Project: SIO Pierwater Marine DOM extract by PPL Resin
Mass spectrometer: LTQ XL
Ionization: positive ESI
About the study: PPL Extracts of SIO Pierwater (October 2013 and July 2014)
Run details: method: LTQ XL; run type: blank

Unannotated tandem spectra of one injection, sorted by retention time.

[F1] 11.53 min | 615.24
{"moz": [399.1895, 425.4358, 487.1920, 512.8576, 515.5010, 527.1907, 539.0717, 546.9125, 551.4359, 553.4190, 555.4488, 556.9574, 565.2990, 570.8036, 571.5041, 579.2657, 582.6627, 583.4846, 584.8661, 596.5629, 597.3309, 606.7189],
 "height": [16, 18, 61, 18, 16, 23, 48, 17, 23, 23, 27, 20, 24, 38, 38, 34, 43, 100, 40, 37, 64, 36]}

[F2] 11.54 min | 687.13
{"moz": [341.0375, 431.2354, 543.3412, 559.4649, 598.8911, 611.1146, 624.3596, 625.3455, 626.3724, 627.4888, 629.3447, 642.6738, 643.3732, 649.6916, 651.4014, 654.3893, 655.3698, 656.1357, 658.0234, 668.4657, 669.5662, 678.0991],
 "height": [19, 31, 18, 26, 18, 34, 17, 20, 18, 25, 23, 45, 24, 16, 18, 82, 100, 20, 17, 39, 37, 24]}

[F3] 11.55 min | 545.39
{"moz": [397.2476, 457.1689, 468.6620, 469.3770, 472.2842, 473.4835, 482.5884, 483.3908, 485.4417, 487.0222, 501.0182, 502.2857, 503.4372, 509.2679, 510.4676, 513.4282, 514.3016, 515.5227, 526.7687, 527.3803, 528.2966, 529.3770],
 "height": [7, 12, 6, 33, 6, 9, 6, 12, 14, 57, 100, 7, 6, 18, 6, 75, 9, 11, 15, 50, 17, 10]}

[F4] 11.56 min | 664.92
{"moz": [435.2852, 449.2258, 452.1479, 453.2800, 512.9190, 537.3773, 576.1744, 588.2255, 589.4092, 600.9062, 602.9642, 605.4550, 619.5349, 620.5407, 621.3557, 626.9293, 628.1862, 629.4124, 632.4922, 633.3902, 646.3281, 647.4781],
 "height": [13, 30, 14, 19, 11, 21, 15, 18, 24, 16, 13, 14, 12, 27, 41, 15, 11, 15, 49, 100, 24, 59]}

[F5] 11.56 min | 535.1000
{"moz": [323.3818, 347.1254, 407.3325, 431.2015, 447.2491, 458.3464, 459.2317, 461.4172, 473.3329, 474.3762, 475.2747, 490.4915, 491.3024, 496.8119, 497.5257, 499.4162, 502.2954, 503.3819, 505.4104, 507.4886, 516.3880, 517.3658],
 "height": [5, 7, 15, 12, 10, 8, 10, 12, 12, 7, 12, 21, 31, 7, 5, 16, 34, 100, 16, 5, 18, 47]}

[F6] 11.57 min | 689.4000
{"moz": [477.2493, 499.3955, 513.5068, 524.7607, 561.5591, 601.4520, 613.1176, 616.9784, 619.9857, 627.0032, 629.3412, 630.7810, 644.8373, 645.6017, 650.9917, 653.5554, 657.3553, 658.3784, 667.0074, 668.3086, 671.4160, 672.3789],
 "height": [20, 15, 19, 14, 36, 21, 37, 33, 13, 19, 32, 32, 75, 30, 26, 38, 100, 32, 20, 20, 90, 20]}

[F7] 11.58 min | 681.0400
{"moz": [413.2828, 469.2885, 552.6533, 553.4855, 604.6550, 605.4160, 607.4449, 619.5339, 621.6627, 636.3515, 637.4156, 642.6026, 644.5186, 645.3135, 648.3502, 649.4758, 658.6828, 661.7356, 662.4594, 663.5081, 664.6624, 665.6281],
 "height": [23, 21, 21, 15, 15, 15, 16, 13, 36, 15, 38, 20, 20, 21, 52, 100, 17, 17, 40, 45, 45, 15]}

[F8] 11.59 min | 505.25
{"moz": [234.9194, 283.1626, 291.2188, 371.3518, 377.4560, 401.3647, 417.1975, 428.8969, 431.3171, 443.0993, 445.3656, 447.3564, 455.1868, 460.7893, 461.4236, 467.4191, 469.4006, 473.2189, 474.3838, 475.5016, 487.2763, 488.9629],
 "height": [10, 6, 8, 6, 32, 7, 17, 15, 19, 18, 20, 14, 10, 22, 33, 14, 19, 100, 14, 7, 94, 7]}

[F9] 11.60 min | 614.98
{"moz": [487.3268, 538.3399, 539.2051, 541.5197, 553.3799, 554.4332, 555.3986, 557.2957, 565.4229, 568.8904, 570.5181, 571.4876, 576.5703, 577.4311, 578.5022, 579.4444, 582.4351, 583.4296, 585.4911, 596.3416, 597.4531, 605.7643],
 "height": [30, 18, 23, 16, 32, 13, 20, 17, 13, 15, 22, 41, 31, 13, 15, 24, 54, 100, 15, 47, 83, 16]}

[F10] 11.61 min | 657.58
{"moz": [413.4714, 443.2993, 445.3185, 529.3487, 553.5319, 569.2325, 570.5078, 581.1112, 583.3803, 594.8719, 595.6024, 598.5831, 607.3418, 613.3833, 614.5364, 619.2288, 625.3742, 626.3705, 635.0923, 639.4701, 640.4572, 641.4762],
 "height": [14, 15, 34, 20, 17, 26, 16, 57, 21, 23, 26, 20, 15, 49, 15, 35, 100, 55, 14, 83, 35, 21]}

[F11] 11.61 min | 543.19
{"moz": [329.2286, 331.3044, 415.3927, 427.3685, 439.3165, 455.3729, 461.3405, 466.9193, 469.0204, 480.6972, 481.4461, 483.3635, 485.2717, 499.2355, 505.4194, 507.3688, 510.4118, 511.3920, 514.1318, 524.4048, 525.4157, 533.5621],
 "height": [10, 8, 22, 8, 12, 10, 9, 40, 16, 9, 15, 27, 8, 49, 10, 21, 29, 100, 8, 29, 75, 12]}

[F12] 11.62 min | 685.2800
{"moz": [342.1923, 428.9385, 471.0182, 539.3088, 578.8607, 598.1815, 608.9694, 611.1147, 621.4805, 623.3566, 626.8925, 640.3179, 641.2415, 646.7444, 648.5868, 652.4199, 653.4188, 654.4189, 657.4837, 666.7142, 667.4114, 669.2972],
 "height": [18, 43, 23, 18, 20, 19, 17, 24, 28, 20, 75, 39, 40, 23, 24, 21, 100, 19, 16, 54, 38, 29]}
